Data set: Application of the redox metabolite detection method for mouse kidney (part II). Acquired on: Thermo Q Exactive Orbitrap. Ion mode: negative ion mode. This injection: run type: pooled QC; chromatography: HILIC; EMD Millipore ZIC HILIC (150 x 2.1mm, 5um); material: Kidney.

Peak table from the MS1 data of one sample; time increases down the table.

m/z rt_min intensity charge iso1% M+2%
228.205 4.42 1.4e5 - - -
166.023 4.42 9.7e4 - - -
522.911 4.42 9.4e4 - - -
183.103 4.42 8.2e4 - - -
113.024 4.42 7.3e4 - - -
250.153 4.42 6.7e4 - - -
125.900 4.42 6.5e4 - - -
141.092 4.42 5.7e4 - - -
576.917 4.42 5.0e4 - - -
306.966 4.42 5.0e4 - - -
234.158 4.42 4.8e4 - - -
105.936 4.44 3.2e5 - - -
122.036 4.44 1.9e5 - - -
155.046 4.44 1.2e5 - - -
199.000 4.44 1.0e5 - - -
431.030 4.44 8.1e4 - - -
395.015 4.44 6.4e4 - - -
227.129 4.44 5.4e4 - - -
456.940 4.47 2.8e5 - - -
154.087 4.47 1.7e5 - - -
395.008 4.47 1.3e5 - - -
763.565 4.47 1.1e5 - - -
254.221 4.47 9.8e4 - - -
326.188 4.47 9.7e4 - - -
472.913 4.47 9.2e4 - - -
163.113 4.47 7.8e4 - - -
230.019 4.47 6.8e4 - - -
499.971 4.47 6.4e4 - - -
466.989 4.47 6.1e4 - - -
367.358 4.47 6.0e4 - - -
266.089 4.47 6.0e4 - - -
127.897 4.47 4.9e4 - - -
394.755 4.47 4.9e4 - - -
490.411 4.47 4.7e4 - - -
282.252 4.49 2.6e5 - - -
241.217 4.49 3.5e5 - - -
170.019 4.49 1.5e5 - - -
147.066 4.49 1.4e5 - - -
235.121 4.49 1.1e5 - - -
169.087 4.49 1.1e5 - - -
160.949 4.49 9.5e4 - - -
561.991 4.49 9.3e4 - - -
277.019 4.49 8.9e4 - - -
246.018 4.49 8.7e4 - - -
225.150 4.49 8.2e4 - - -
308.990 4.49 7.1e4 - - -
261.055 4.49 7.1e4 - - -
280.236 4.49 6.2e4 - - -
238.128 4.49 5.9e4 - - -
138.002 4.49 5.8e4 - - -
556.327 4.49 5.0e4 - - -
162.002 4.49 5.0e4 - - -
287.041 4.51 1.1e5 - - -
196.040 4.52 1.0e5 - - -
72.993 4.52 7.6e4 - - -
194.082 4.52 7.4e4 - - -
119.050 4.52 7.1e4 - - -
159.103 4.52 7.0e4 - - -
125.900 4.52 5.1e4 - - -
294.993 4.54 5.7e4 - - -
273.998 4.54 3.2e5 - - -
319.003 4.54 2.1e5 - - -
223.028 4.54 8.6e4 - - -
135.986 4.54 8.6e4 - - -
145.123 4.54 8.1e4 - - -
116.080 4.54 7.8e4 - - -
191.108 4.54 6.6e4 - - -
161.009 4.54 6.5e4 - - -
141.056 4.54 6.2e4 - - -
276.932 4.54 6.1e4 - - -
221.082 4.54 5.8e4 - - -
266.151 4.54 5.3e4 - - -
726.996 4.57 5.3e5 1 37 -
217.020 4.57 2.2e5 - - -
205.160 4.57 1.6e5 - - -
269.039 4.57 1.4e5 - - -
126.986 4.57 1.4e5 - - -
99.009 4.57 1.1e5 - - -
394.930 4.57 1.0e5 - - -
175.025 4.57 1.0e5 - - -
196.867 4.57 8.5e4 - - -
120.999 4.57 8.4e4 - - -
146.025 4.57 8.2e4 - - -
200.010 4.57 8.0e4 - - -
92.022 4.57 8.0e4 - - -
400.949 4.57 7.9e4 - - -
147.018 4.57 6.6e4 - - -
185.009 4.57 6.5e4 - - -
84.332 4.57 6.5e4 - - -
207.139 4.57 6.2e4 - - -
276.010 4.57 5.8e4 - - -
278.012 4.57 5.7e4 - - -
232.993 4.57 5.3e4 - - -
88.988 4.57 5.2e4 - - -
193.123 4.57 5.0e4 - - -
96.977 4.59 3.2e5 - - -
425.989 4.59 2.0e5 - - -
414.097 4.59 2.0e5 1 25 -
297.153 4.59 1.5e5 - - -
761.971 4.59 1.3e5 - - -
168.003 4.59 1.2e5 - - -
424.967 4.59 1.1e5 - - -
179.989 4.59 1.1e5 - - -
183.103 4.59 1.0e5 - - -
155.071 4.59 9.0e4 - - -
352.991 4.59 6.6e4 - - -
259.970 4.59 5.6e4 - - -
352.971 4.59 5.6e4 - - -
223.134 4.59 5.3e4 - - -
440.941 4.59 5.0e4 - - -
431.030 4.59 4.7e4 - - -
135.945 4.62 5.5e5 - - -
180.993 4.62 3.2e5 - - -
166.018 4.62 2.9e5 - - -
277.009 4.62 2.5e5 - - -
199.018 4.62 2.1e5 - - -
158.998 4.62 1.8e5 - - -
553.004 4.62 1.4e5 - - -
224.083 4.62 1.2e5 - - -
213.186 4.62 1.1e5 - - -
95.014 4.62 7.8e4 - - -
248.023 4.62 6.7e4 - - -
187.108 4.62 5.3e4 - - -
225.149 4.62 4.8e4 - - -
760.969 4.64 2.9e5 - - -
131.071 4.64 7.7e4 - - -
458.902 4.64 7.4e4 - - -
123.999 4.64 5.5e4 - - -
84.332 4.64 5.2e4 - - -
490.412 4.64 5.1e4 - - -
384.975 4.67 3.0e5 - - -
144.975 4.67 2.2e5 - - -
181.051 4.67 1.6e5 - - -
227.071 4.67 1.2e5 - - -
780.952 4.67 1.0e5 - - -
72.970 4.67 9.6e4 - - -
194.082 4.67 8.5e4 - - -
191.108 4.67 7.8e4 - - -
230.018 4.67 7.5e4 - - -
185.118 4.67 6.8e4 - - -
410.149 4.67 6.4e4 - - -
114.020 4.67 5.8e4 - - -
254.698 4.67 5.4e4 - - -
292.192 4.67 5.1e4 - - -
280.207 4.67 4.8e4 - - -
426.992 4.67 4.7e4 - - -
518.947 4.67 4.7e4 - - -
144.111 4.69 1.8e5 - - -
416.093 4.69 7.7e4 - - -
241.144 4.69 7.6e4 - - -
205.986 4.69 7.5e4 - - -
72.993 4.69 7.1e4 - - -
163.113 4.69 6.4e4 - - -
233.981 4.69 5.7e4 - - -
457.943 4.69 5.6e4 - - -
220.936 4.69 5.1e4 - - -
112.052 4.72 2.9e5 - - -
365.992 4.72 1.1e5 - - -
141.092 4.72 9.3e4 - - -
156.942 4.72 5.5e4 - - -
133.066 4.72 5.2e4 - - -
221.155 4.72 5.2e4 - - -
394.930 4.74 5.8e4 - - -
267.233 4.74 1.1e5 - - -
607.063 4.74 1.0e5 1 47 -
207.044 4.74 9.5e4 - - -
138.002 4.74 9.3e4 - - -
154.942 4.74 8.6e4 - - -
133.014 4.74 7.9e4 - - -
172.142 4.74 7.4e4 - - -
813.926 4.74 7.2e4 - - -
174.077 4.74 7.0e4 - - -
385.979 4.74 6.1e4 - - -
216.979 4.74 5.3e4 - - -
227.129 4.74 5.0e4 - - -
379.978 4.74 4.7e4 - - -
157.051 4.77 9.9e4 - - -
125.900 4.77 7.8e4 - - -
202.036 4.77 6.3e4 - - -
211.134 4.77 5.8e4 - - -
87.884 4.77 4.8e4 - - -
295.885 4.79 1.3e5 - - -
257.995 4.79 1.1e5 - - -
196.029 4.79 7.6e4 - - -
165.997 4.79 5.1e4 - - -
115.004 4.81 1.3e5 - - -
149.097 4.81 1.0e5 - - -
182.989 4.81 9.9e4 - - -
98.025 4.81 9.9e4 - - -
170.028 4.81 9.1e4 - - -
127.040 4.81 7.8e4 - - -
199.098 4.81 7.4e4 - - -
834.904 4.81 6.5e4 - - -
193.123 4.81 6.3e4 - - -
431.030 4.81 5.5e4 - - -
122.025 4.81 5.4e4 - - -
225.149 4.81 5.2e4 - - -
112.017 4.81 4.8e4 - - -
118.041 4.84 1.2e5 - - -
327.045 4.84 1.1e5 - - -
